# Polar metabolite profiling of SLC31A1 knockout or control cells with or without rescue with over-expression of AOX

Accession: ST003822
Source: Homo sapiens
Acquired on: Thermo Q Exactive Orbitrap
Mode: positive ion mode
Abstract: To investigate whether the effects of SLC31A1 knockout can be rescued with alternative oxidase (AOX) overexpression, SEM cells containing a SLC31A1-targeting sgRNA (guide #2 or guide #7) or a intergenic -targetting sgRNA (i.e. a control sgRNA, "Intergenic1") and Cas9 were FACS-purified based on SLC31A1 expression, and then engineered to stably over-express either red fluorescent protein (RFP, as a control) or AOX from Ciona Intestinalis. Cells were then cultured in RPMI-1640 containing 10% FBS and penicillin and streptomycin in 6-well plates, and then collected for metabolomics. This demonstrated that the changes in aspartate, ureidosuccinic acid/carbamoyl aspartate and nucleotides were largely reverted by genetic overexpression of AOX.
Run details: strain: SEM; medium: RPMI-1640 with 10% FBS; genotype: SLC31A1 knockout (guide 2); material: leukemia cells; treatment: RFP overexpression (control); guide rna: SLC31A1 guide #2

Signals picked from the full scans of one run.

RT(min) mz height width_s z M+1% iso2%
4.36 343.152 2.9e4 18 - - -
4.38 212.103 1.1e5 19 - - -
4.38 783.565 3.9e4 15 - - -
4.38 136.112 3.4e4 50 - - -
4.38 199.097 2.8e4 16 - - -
4.41 149.064 1.3e5 77 - - -
4.41 312.114 3.8e4 33 - - -
4.41 834.596 3.4e4 34 - - -
4.41 766.530 3.3e4 16 - - -
4.41 871.935 2.9e4 30 - - -
4.41 150.063 2.7e4 9 - - -
4.43 158.118 1.6e5 21 - - -
4.43 434.311 2.9e4 28 - - -
4.43 126.074 2.5e4 27 - - -
4.46 187.180 1.5e5 21 1 20 -
4.46 241.155 1.3e5 37 - - -
4.46 315.122 8.2e4 30 - - -
4.46 174.057 4.1e4 43 - - -
4.46 785.581 3.4e4 27 - - -
4.46 770.559 3.3e4 24 - - -
4.46 294.227 3.2e4 15 - - -
4.46 100.076 2.5e4 40 - - -
4.48 230.113 5.7e4 30 - - -
4.48 813.613 3.2e4 31 - - -
4.51 124.087 2.0e5 6 - - -
4.51 233.113 3.6e4 40 - - -
4.51 311.185 3.2e4 13 - - -
4.51 794.599 3.0e4 22 - - -
4.51 482.404 2.8e4 9 - - -
4.53 414.034 2.4e5 61 - - -
4.53 205.071 4.6e4 31 - - -
4.53 217.107 3.2e4 28 - - -
4.53 174.112 2.6e4 10 - - -
4.53 136.076 2.6e4 31 - - -
4.53 167.034 2.5e4 22 - - -
4.56 187.108 6.4e4 37 - - -
4.56 326.253 3.5e4 37 - - -
4.56 315.174 2.9e4 27 - - -
4.58 262.092 8.9e4 27 - - -
4.58 229.155 4.1e4 30 - - -
4.58 735.568 3.8e4 38 - - -
4.60 166.093 2.9e4 10 - - -
4.60 239.128 2.5e4 25 - - -
4.63 217.071 7.1e4 114 - - -
4.63 94.045 3.0e4 12 - - -
4.63 815.629 2.9e4 27 - - -
4.65 89.995 1.5e5 30 - - -
4.65 118.065 8.0e4 40 - - -
4.65 207.124 3.9e4 90 - - -
4.65 811.053 3.3e4 27 - - -
4.65 309.126 2.8e4 22 - - -
4.68 128.101 3.5e5 24 - - -
4.68 111.081 1.1e5 18 - - -
4.68 207.113 4.9e4 33 - - -
4.68 91.054 3.2e4 24 - - -
4.68 85.028 2.8e4 27 - - -
4.68 172.116 2.7e4 16 - - -
4.70 199.116 5.0e4 25 - - -
4.70 190.086 3.0e4 34 - - -
4.70 403.304 2.9e4 33 - - -
4.70 200.092 2.5e4 13 - - -
4.73 140.079 6.0e4 28 - - -
4.73 414.050 5.4e4 34 - - -
4.73 175.116 3.8e4 22 - - -
4.73 237.196 3.7e4 10 - - -
4.73 157.170 2.5e4 27 - - -
4.75 217.140 1.0e5 24 - - -
4.75 809.893 5.4e4 58 - - -
4.75 152.107 5.3e4 25 - - -
4.75 158.090 5.0e4 38 - - -
4.75 103.054 4.5e4 21 - - -
4.75 178.118 4.3e4 22 - - -
4.75 131.049 4.0e4 21 - - -
4.75 169.085 3.8e4 19 - - -
4.75 572.083 3.3e4 13 - - -
4.75 152.016 2.8e4 34 - - -
4.75 744.585 2.7e4 27 - - -
4.78 142.050 1.5e5 67 - - -
4.78 240.087 5.1e4 105 - - -
4.78 173.038 3.2e4 19 - - -
4.78 167.107 3.1e4 43 - - -
4.78 178.035 3.0e4 56 - - -
4.78 185.056 2.6e4 10 - - -
4.80 413.786 4.5e4 10 - - -
4.80 136.112 3.5e4 38 - - -
4.80 871.935 2.7e4 12 - - -
4.88 501.002 2.9e4 55 - - -
4.90 311.178 2.7e4 27 - - -
4.90 198.055 2.5e4 10 - - -
4.92 130.159 4.0e5 25 1 11 -
4.92 277.200 3.0e4 9 - - -
4.95 132.102 2.7e5 6 - - -
4.97 202.107 1.2e5 92 - - -
4.97 184.097 6.3e4 80 - - -
4.97 319.019 6.2e4 61 - - -
4.97 339.025 3.1e4 37 - - -
5.00 90.108 2.6e5 52 - - -
5.00 89.995 2.6e5 15 - - -
5.00 198.087 1.6e5 15 - - -
5.00 396.978 9.5e4 56 - - -
5.00 90.218 8.9e4 52 - - -
5.00 103.500 8.6e4 74 - - -
5.00 417.996 7.6e4 72 - - -
5.00 415.036 5.1e4 52 - - -
5.00 90.219 4.9e4 40 - - -
5.00 90.218 4.8e4 89 - - -
5.00 90.330 3.5e4 24 - - -
5.00 308.279 3.4e4 25 - - -
5.00 202.493 2.8e4 30 - - -
5.00 681.476 2.6e4 12 - - -
5.02 275.076 3.2e5 18 1 14 -
5.02 454.054 1.4e5 18 - - -
5.02 304.065 1.0e5 24 - - -
5.02 309.126 9.7e4 18 - - -
5.02 398.975 7.4e4 12 - - -
5.02 124.022 6.4e4 41 - - -
5.02 245.095 5.6e4 21 - - -
5.02 220.113 5.3e4 6 - - -
5.02 243.061 4.8e4 16 - - -
5.02 169.973 4.7e4 109 - - -
5.02 112.022 4.2e4 35 - - -
5.02 331.001 3.1e4 41 - - -
5.02 128.143 2.9e4 6 - - -
5.05 438.059 3.8e5 22 1 21 -
5.05 403.004 9.7e4 18 - - -
5.05 242.066 9.5e4 36 - - -
5.05 286.055 6.1e4 18 - - -
5.05 178.050 3.7e4 27 - - -
5.05 214.032 3.7e4 68 - - -
5.05 229.043 3.0e4 28 - - -
5.05 169.133 2.7e4 15 - - -
5.05 384.294 2.7e4 27 - - -
5.07 418.007 7.9e4 19 - - -
5.07 209.059 5.0e4 27 - - -
5.07 338.034 4.1e4 49 - - -
5.07 350.985 3.8e4 41 - - -
5.07 226.132 3.7e4 12 - - -
5.07 172.097 2.9e4 31 - - -
5.07 199.071 2.8e4 10 - - -
5.07 73.065 2.6e4 25 - - -
5.07 286.103 2.6e4 9 - - -
5.10 544.033 2.7e5 72 - - -
5.10 285.071 1.4e5 24 - - -
5.10 215.139 5.8e4 28 - - -
5.10 830.902 4.8e4 59 - - -
5.10 414.050 4.5e4 9 - - -
5.10 355.064 4.3e4 36 - - -
5.10 251.047 3.9e4 80 - - -
5.10 329.061 3.7e4 12 - - -
5.10 378.074 3.4e4 30 - - -
5.10 198.055 3.3e4 36 - - -
5.10 160.097 3.3e4 28 - - -
5.10 258.061 3.2e4 34 - - -
5.10 332.097 3.1e4 9 - - -
5.10 400.253 2.9e4 19 - - -
5.10 91.054 2.9e4 15 - - -
5.12 215.066 2.1e5 66 - - -
5.12 697.015 1.3e5 21 1 38 -
5.12 169.061 5.8e4 74 - - -
5.12 345.086 5.2e4 19 - - -
5.12 387.102 3.6e4 13 - - -
5.12 241.082 3.6e4 19 - - -
5.12 103.955 3.4e4 13 - - -
5.12 116.071 3.3e4 15 - - -
5.15 337.030 2.6e5 89 - - -
5.15 271.038 1.1e5 21 - - -
5.15 134.081 3.9e4 41 - - -
5.15 214.108 3.6e4 44 - - -
5.15 369.091 3.6e4 25 - - -
5.15 209.154 3.4e4 33 - - -
5.15 308.097 3.3e4 31 - - -
5.15 230.175 2.7e4 49 - - -
5.17 129.066 9.8e4 49 - - -
5.17 526.022 4.4e4 19 - - -
5.17 378.102 2.6e4 12 - - -
5.20 869.937 1.0e5 149 - - -
5.20 144.102 8.9e4 27 - - -
5.20 545.037 7.5e4 41 - - -
5.20 132.106 6.3e4 6 - - -
5.20 417.102 5.9e4 22 - - -
5.20 413.081 4.8e4 22 - - -
5.20 403.097 3.0e4 15 - - -
5.22 158.118 3.7e5 46 1 10 -
5.22 286.092 1.8e5 50 - - -
5.22 287.087 1.3e5 40 - - -
5.22 132.107 7.7e4 21 - - -
5.22 174.057 7.0e4 25 - - -
5.22 140.107 6.6e4 37 - - -
5.22 940.002 4.6e4 28 - - -
5.22 227.139 3.9e4 44 - - -
5.22 314.134 3.7e4 27 - - -
5.22 312.114 3.1e4 27 - - -
5.25 230.066 1.0e5 41 - - -
5.25 528.074 6.8e4 43 - - -
5.25 813.678 5.0e4 34 - - -
5.25 108.044 3.6e4 65 - - -
5.27 86.060 2.6e5 41 - - -
5.27 209.092 1.3e5 21 - - -
5.27 132.097 8.5e4 15 - - -
5.27 188.055 7.9e4 33 - - -
